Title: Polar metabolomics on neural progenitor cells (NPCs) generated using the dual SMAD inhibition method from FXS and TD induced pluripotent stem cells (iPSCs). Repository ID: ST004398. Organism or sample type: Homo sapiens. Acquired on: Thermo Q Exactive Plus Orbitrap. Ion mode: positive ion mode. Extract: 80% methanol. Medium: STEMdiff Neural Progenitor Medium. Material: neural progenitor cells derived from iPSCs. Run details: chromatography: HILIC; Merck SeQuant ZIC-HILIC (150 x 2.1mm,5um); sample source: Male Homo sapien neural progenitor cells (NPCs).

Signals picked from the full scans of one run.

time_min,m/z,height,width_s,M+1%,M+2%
1.97,784.585,6.7e6,17,45,-
1.97,730.538,4.7e6,16,47,-
1.97,295.190,3.8e6,9,17,-
1.97,756.554,2.5e6,14,45,-
1.97,810.600,2.5e6,16,52,-
1.97,704.523,2.3e6,14,41,-
1.97,312.217,2.0e6,10,18,-
1.97,812.615,1.7e6,21,56,-
1.97,81.394,1.2e6,16,-,-
1.97,84.285,1.1e6,16,-,-
1.97,87.400,9.2e5,20,-,-
1.97,277.180,7.9e5,10,-,-
2.00,706.538,5.5e6,17,41,10
2.00,393.286,4.8e6,11,26,-
2.00,328.212,3.8e6,10,20,-
2.00,376.259,2.3e6,10,24,-
2.00,293.175,8.4e5,11,18,-
2.02,415.211,1.1e7,11,26,5
2.02,413.253,5.0e6,10,25,-
2.02,311.185,4.9e6,9,16,-
2.02,432.238,4.5e6,11,28,5
2.02,460.269,1.5e6,11,27,-
2.02,119.086,1.3e6,11,-,-
2.02,356.243,9.3e5,10,-,-
2.04,387.180,3.6e6,10,24,-
2.04,429.248,2.1e6,10,23,-
2.04,404.207,2.1e6,10,22,-
2.04,718.574,7.2e5,23,42,-
2.07,734.568,7.6e6,23,42,10
2.07,84.509,2.1e6,18,-,-
2.07,84.620,9.3e5,20,-,-
2.07,744.589,7.0e5,20,54,-
2.09,760.584,4.2e7,21,45,12
2.09,87.045,3.8e6,9,-,-
2.09,788.612,3.6e6,31,36,10
2.09,177.112,1.6e6,7,-,-
2.09,814.631,9.6e5,34,56,-
2.11,284.207,3.1e7,7,14,1
2.11,703.574,4.7e6,17,42,21
2.11,267.180,2.7e6,8,13,-
2.11,746.605,2.2e6,30,46,16
2.11,331.205,1.0e6,8,-,-
2.11,255.159,7.0e5,8,-,-
2.14,240.180,1.9e8,7,11,1
2.14,223.154,4.0e7,7,11,-
2.14,103.076,1.0e7,8,6,-
2.14,147.102,4.4e6,7,-,-
2.14,487.299,2.3e6,10,50,-
2.14,509.312,2.2e6,11,42,-
2.14,531.325,1.4e6,11,56,-
2.14,268.212,1.3e6,7,-,-
2.14,553.338,9.6e5,10,37,-
2.16,615.713,3.0e6,16,103,-
2.16,465.286,2.7e6,10,43,-
2.16,443.272,2.6e6,11,50,-
2.16,445.288,9.4e5,10,35,-
2.16,868.510,7.9e5,11,48,-
2.16,84.495,7.5e5,7,-,-
2.19,512.986,1.2e7,16,76,-
2.19,557.012,1.2e7,14,80,-
2.19,601.038,5.3e6,16,93,-
2.19,483.969,3.5e6,14,49,-
2.19,421.259,2.2e6,10,53,-
2.19,645.064,1.4e6,16,102,-
2.19,780.459,1.3e6,11,41,-
2.19,824.485,1.1e6,13,55,-
2.19,536.661,1.1e6,16,72,-
2.19,79.659,9.1e5,7,-,-
2.19,72.321,8.7e5,7,-,-
2.19,707.922,8.6e5,11,-,-
2.19,74.767,8.4e5,7,-,-
2.19,82.105,7.4e5,6,-,-
2.19,401.262,7.2e5,10,56,-
2.21,782.474,1.4e7,14,78,-
2.21,527.661,1.3e7,14,69,-
2.21,826.500,6.6e6,13,77,-
2.21,870.526,2.4e6,13,89,-
2.21,630.723,2.0e6,14,69,-
2.21,892.539,1.4e6,13,81,-
2.21,736.432,1.4e6,10,39,-
2.21,551.337,1.0e6,10,87,-
2.21,492.969,7.4e5,14,45,-
2.21,914.552,7.0e5,13,104,-
2.21,84.551,7.0e5,10,-,-
2.21,659.740,6.9e5,17,88,-
2.23,672.409,3.6e7,13,66,-
2.23,694.422,3.4e7,13,69,-
2.23,650.396,3.3e7,14,66,-
2.23,716.435,3.0e7,13,70,-
2.23,738.448,2.7e7,13,70,-
2.23,760.461,2.0e7,14,70,-
2.23,542.336,1.2e7,14,82,-
2.23,804.487,9.5e6,13,75,-
2.23,571.687,8.0e6,16,86,-
2.23,586.362,6.4e6,16,89,-
2.23,848.513,3.8e6,13,76,-
2.23,74.712,1.9e6,11,-,-
2.23,77.158,1.8e6,13,-,-
2.23,79.603,1.6e6,11,-,-
2.23,692.406,1.3e6,11,28,-
2.23,82.049,1.3e6,11,-,-
2.23,507.310,1.3e6,16,77,-
2.23,399.246,1.2e6,13,-,-
2.23,77.213,1.1e6,11,-,-
2.23,79.659,1.1e6,8,-,-
2.23,84.495,9.8e5,7,-,-
2.23,496.340,8.2e5,11,-,-
2.26,628.383,2.9e7,13,63,-
2.26,606.370,2.4e7,13,61,-
2.26,584.356,1.9e7,11,58,-
2.26,483.635,5.3e6,16,-,-
2.26,528.330,4.7e6,14,-,-
2.26,72.266,1.8e6,11,-,-
2.26,492.635,1.8e6,13,-,-
2.26,521.985,1.2e6,14,73,-
2.26,597.856,1.2e6,10,67,-
2.26,74.767,1.1e6,8,-,-
2.26,619.869,1.0e6,11,59,-
2.26,641.883,8.9e5,13,85,-
2.26,553.830,8.0e5,13,-,-
2.28,562.343,1.3e7,11,56,-
2.28,498.310,8.8e6,16,64,-
2.28,197.117,1.8e6,8,-,-
2.28,558.015,1.8e6,16,-,-
2.30,540.330,9.3e6,13,50,-
2.30,209.138,7.1e6,7,7,-
2.30,518.317,5.8e6,11,48,-
2.30,468.959,2.1e6,16,76,-
2.30,528.664,1.8e6,16,-,-
2.30,474.291,1.6e6,10,44,-
2.30,226.165,1.5e6,7,-,-
2.30,226.180,1.2e6,7,-,-
2.30,685.909,9.2e5,14,-,-
2.30,244.191,8.7e5,7,-,-
2.30,477.959,8.7e5,11,66,-
2.30,454.283,8.5e5,13,-,-
2.30,724.443,7.2e5,11,79,-
2.33,496.304,2.8e6,11,59,-
2.33,452.278,8.2e5,10,-,-
2.33,575.843,8.1e5,13,-,-
2.33,768.804,6.9e5,11,-,-
2.35,388.254,7.3e5,7,-,-
2.37,165.112,8.1e6,7,7,-
2.37,245.136,4.1e6,24,12,-
2.37,182.139,2.0e6,7,-,-
2.37,289.162,1.8e6,11,-,-
2.37,261.110,1.3e6,10,-,-
2.40,344.228,8.2e5,9,-,-
2.42,300.202,8.2e5,7,-,-
2.44,299.149,3.1e7,6,17,2
2.44,135.081,2.0e7,6,9,-
2.44,165.076,1.4e7,6,7,-
2.44,321.131,1.2e7,7,16,-
2.44,344.207,7.9e6,7,19,-
2.44,107.086,4.6e6,6,9,-
2.44,316.175,3.4e6,6,14,-
2.44,129.055,2.8e6,7,-,-
2.44,119.086,2.3e6,7,9,-
2.44,337.105,2.1e6,9,17,6
2.44,147.065,2.0e6,6,-,-
2.44,91.055,1.8e6,6,-,-
2.44,622.303,1.3e6,6,-,-
2.44,239.149,1.3e6,7,-,-
2.44,619.272,1.3e6,6,-,-
2.44,325.145,1.1e6,6,-,-
2.44,111.044,9.8e5,7,-,-
2.44,83.050,8.5e5,6,-,-
2.44,420.149,7.7e5,7,-,-
2.44,176.107,7.6e5,6,-,-
2.44,302.196,6.9e5,4,-,-
2.47,239.139,1.3e6,11,16,-
2.47,418.389,8.8e5,10,24,-
2.49,195.123,1.2e6,16,-,-
2.54,418.352,7.7e5,23,24,-
2.56,114.092,3.8e6,14,7,-
2.68,104.071,9.5e5,49,-,-
2.73,360.362,7.8e6,27,28,-
2.73,86.097,6.8e6,10,6,-
2.80,144.982,1.3e6,10,-,-
2.83,332.331,3.9e7,27,25,3
2.85,362.326,6.7e6,26,21,3
2.87,88.076,2.3e6,9,-,-
2.92,298.097,9.5e5,23,13,-
3.06,192.069,1.2e6,29,8,-
3.11,304.300,1.7e7,27,23,2
3.14,79.022,3.3e6,14,3,5
3.18,123.055,1.2e7,17,7,-
3.21,362.290,1.0e6,23,23,-
3.23,144.066,1.6e6,14,-,-
3.37,86.097,3.7e6,40,-,-
3.37,144.066,2.0e6,19,7,-
3.37,178.123,1.8e6,73,-,-
3.37,148.043,1.6e6,19,5,5
3.45,246.170,2.0e6,26,13,-
3.54,170.081,1.6e6,4,-,-
3.61,306.264,3.6e6,21,17,2
3.61,158.096,1.9e6,10,12,-
3.61,97.076,1.9e6,9,-,-
3.61,104.107,1.5e6,7,5,-
3.61,320.295,1.1e6,23,24,-
3.61,111.092,9.4e5,24,7,-
3.61,112.087,7.5e5,150,-,-
3.66,146.027,2.9e6,20,6,5
3.69,271.074,1.2e6,21,12,-
3.71,170.081,2.7e7,14,9,1
3.71,152.071,2.7e6,14,8,-
3.78,88.076,2.3e6,30,-,-
3.80,73.077,2.2e6,14,3,-
3.83,276.196,2.4e6,190,-,-
3.83,168.066,2.2e6,16,9,-
3.83,150.055,1.5e6,14,8,-
3.92,232.154,2.7e7,23,11,1
4.09,88.076,2.1e6,4,-,-
4.11,73.077,2.2e6,10,-,-
4.16,88.076,2.2e6,20,-,-
4.21,260.071,2.8e6,27,12,9
4.21,144.982,1.9e6,6,-,-
4.21,87.045,1.3e6,6,-,-
4.21,146.980,9.7e5,6,-,-
4.21,433.203,7.4e5,16,17,-
4.23,222.116,1.7e8,18,9,5
4.23,443.224,1.6e7,14,20,9
4.23,686.314,3.5e6,18,32,14
4.23,140.038,2.1e6,10,3,6
4.23,664.333,1.7e6,13,34,16
4.26,267.173,6.5e6,23,10,4
4.26,465.206,3.0e6,20,20,9
4.26,907.423,2.9e6,16,43,24
4.26,325.179,6.9e5,26,18,-
4.28,222.127,9.9e5,17,-,-
4.30,86.097,5.6e6,4,-,-
4.30,134.027,1.0e6,16,8,-
4.30,222.107,9.2e5,17,-,-
4.30,92.037,7.8e5,182,-,-
4.37,244.098,7.7e6,27,10,-
4.37,463.208,8.9e5,16,23,-
4.42,136.062,5.4e6,10,6,-
4.42,90.055,9.2e5,10,-,-
4.45,220.118,1.5e8,20,10,-
4.45,202.107,4.0e6,20,11,-
4.45,88.076,2.0e6,11,-,-
4.45,130.159,2.0e6,11,-,-
4.45,324.091,9.0e5,21,10,-
4.47,74.097,3.6e6,88,-,-
4.47,184.097,1.6e6,18,8,-
4.47,246.114,1.4e6,18,14,-
4.47,258.074,8.7e5,20,8,-
4.49,242.100,1.5e7,19,10,-
4.49,245.095,9.4e5,19,9,-
4.49,220.109,8.6e5,17,-,-
4.54,86.097,2.5e6,14,-,-
4.59,90.055,1.1e6,19,-,-
4.61,114.066,5.0e6,16,4,-
4.68,218.139,3.1e6,17,11,-
4.68,86.097,1.8e6,11,-,-
4.71,123.055,3.5e6,85,-,-
4.71,103.055,8.7e5,4,-,-
4.73,88.076,2.5e6,9,-,-
4.80,166.086,5.7e7,14,10,-
4.80,120.081,3.5e7,14,8,1
4.80,103.055,2.3e6,13,9,-
4.80,130.159,2.0e6,43,-,-
4.83,234.077,1.1e6,53,-,-
4.83,210.050,1.1e6,16,10,-
4.83,118.065,8.6e5,16,9,-
4.90,88.076,4.9e6,10,6,-
4.90,87.045,1.3e6,91,-,-
4.90,137.046,7.0e5,6,-,-
4.95,294.155,7.1e5,23,14,-
5.04,137.046,1.6e6,13,6,-
5.06,88.076,1.1e7,9,-,-
5.06,86.097,2.2e6,10,-,-
5.09,112.051,1.7e6,16,5,-
5.18,86.097,9.5e6,6,-,-
5.23,200.176,6.9e5,13,16,-
5.26,228.098,1.4e6,14,10,-
5.26,72.081,1.2e6,50,8,-
5.28,132.102,4.5e7,13,0,-
5.28,86.097,1.5e7,11,6,-
5.28,133.105,3.0e6,13,3,-
5.28,171.113,2.1e6,191,-,-
5.28,104.071,1.4e6,66,-,-
5.35,235.075,2.0e6,16,10,-
5.35,241.079,7.2e5,9,-,-
5.35,283.070,7.1e5,7,-,-
5.42,219.097,6.5e6,13,9,-
5.42,162.076,1.5e6,13,-,-
5.44,130.050,1.4e6,16,-,-
5.47,198.087,1.8e7,16,9,-
5.47,110.072,1.0e6,17,-,-
5.49,204.123,7.0e7,14,10,1
5.49,237.316,9.0e5,14,-,-
5.52,285.167,1.1e6,28,-,-
5.54,239.129,1.6e6,15,-,-
5.54,238.985,9.6e5,6,-,-
5.56,86.097,7.8e6,7,-,-
5.56,953.401,2.3e6,15,57,31
5.56,152.037,8.8e5,18,-,-
5.59,239.106,1.4e9,18,8,4
5.59,477.204,3.1e8,17,19,8
5.59,715.303,1.0e7,17,35,17
5.59,240.104,7.5e6,20,-,-
5.59,370.200,6.4e6,15,-,-
5.59,174.149,1.7e6,15,-,-
5.59,450.193,1.6e6,30,-,-
5.59,237.320,1.3e6,14,-,-
5.59,119.300,7.4e5,17,-,-
5.61,86.097,9.7e6,18,-,-
5.61,131.118,1.7e6,177,-,-
5.61,240.916,1.2e6,14,-,-
5.61,312.195,1.0e6,20,-,-
5.63,239.079,1.4e6,10,-,-
5.63,99.091,1.2e6,20,-,-
5.66,241.110,9.9e6,18,10,-
5.66,118.086,8.7e6,4,6,-
5.66,239.065,1.8e6,6,-,-
5.66,371.204,1.3e6,15,-,-
5.68,284.164,9.9e6,28,-,-
5.68,239.086,1.8e6,20,-,-
5.73,118.086,8.1e6,6,-,-
5.73,975.383,2.0e6,24,37,21
5.73,239.146,8.8e5,7,-,-
5.73,607.238,7.3e5,25,48,-
5.75,88.076,2.2e6,8,-,-
5.75,248.149,9.8e5,14,-,-
5.77,150.058,1.3e7,14,6,4
5.77,737.285,6.2e6,18,28,18
5.77,133.032,4.7e6,13,5,-
5.77,388.157,2.4e6,13,-,-
5.80,499.187,8.9e6,16,19,9
5.80,515.161,1.3e6,31,20,-
5.80,104.053,1.1e6,14,-,-
5.80,342.169,7.9e5,38,-,-
5.82,205.097,2.7e6,17,11,-
5.82,130.159,2.4e6,61,-,-
5.82,443.196,1.2e6,11,29,-
5.84,188.071,2.6e6,16,-,-
5.84,88.076,2.4e6,6,-,-
5.84,327.206,1.7e6,23,20,-
5.84,189.087,1.5e6,14,8,-
5.87,277.062,4.6e6,23,9,10
5.89,261.088,1.4e7,20,9,4
5.89,148.060,7.9e5,14,-,-
5.91,283.070,9.5e5,26,-,-
5.94,144.982,1.0e6,6,-,-
5.94,73.077,8.2e5,26,-,-
5.99,88.076,2.6e6,33,-,-
6.01,86.097,2.2e6,20,-,-
6.11,74.097,4.2e6,41,-,-
6.27,194.048,1.5e6,23,7,5
6.30,72.081,5.3e6,6,-,-
6.34,81.045,1.4e6,9,5,-
6.37,189.123,1.8e7,14,9,1
6.37,72.081,1.2e7,6,6,-
6.37,127.050,8.1e6,14,7,1
6.37,244.079,7.8e5,23,-,-
6.42,118.086,3.2e7,11,0,-
6.42,119.090,1.8e6,13,9,-
6.42,104.071,1.3e6,50,-,-
6.49,72.081,1.3e7,10,-,-
6.49,100.112,9.5e5,91,-,-
6.53,116.071,1.6e8,4,-,-
6.58,116.058,1.1e6,6,-,-
6.61,74.097,3.1e6,13,-,-
6.63,116.071,6.4e8,7,0,-
6.63,354.169,1.8e6,17,16,-
6.65,117.074,3.7e7,14,2,1
6.65,70.066,7.3e6,8,2,-
6.65,71.069,1.7e6,14,-,-
6.65,92.037,7.3e5,175,-,-
6.65,116.681,6.9e5,10,-,-
6.68,116.067,4.5e6,14,3,3
6.68,157.097,2.0e6,13,-,-
6.68,160.034,1.4e6,14,-,-
6.68,116.082,9.6e5,14,-,-
6.68,116.111,7.5e5,13,-,-
6.70,116.064,9.6e5,17,-,-
6.72,116.065,1.5e6,17,-,-
6.79,182.081,1.7e7,14,10,1
6.79,165.055,3.7e6,13,11,-
6.79,136.076,3.4e6,16,10,-
6.79,74.097,3.3e6,6,-,-
6.79,130.159,2.1e6,17,10,-
6.79,123.044,1.2e6,14,-,-
6.79,226.045,9.6e5,16,-,-
6.79,119.049,7.1e5,14,-,-
6.82,234.077,1.2e6,90,-,-
6.82,113.108,1.0e6,75,-,-
6.91,87.045,3.7e6,9,-,-
6.91,74.097,3.4e6,7,-,-
6.91,88.076,2.6e6,10,-,-
6.91,72.081,2.0e6,41,-,-
6.98,118.123,1.2e6,14,6,-
7.01,122.081,3.1e6,16,4,-
7.03,104.071,1.2e6,50,-,-
7.03,123.041,1.0e6,91,11,-
7.03,146.111,7.7e5,11,-,-
7.06,162.112,6.9e7,13,8,-
7.06,147.121,9.6e6,16,3,-
7.08,146.118,1.2e8,16,0,-
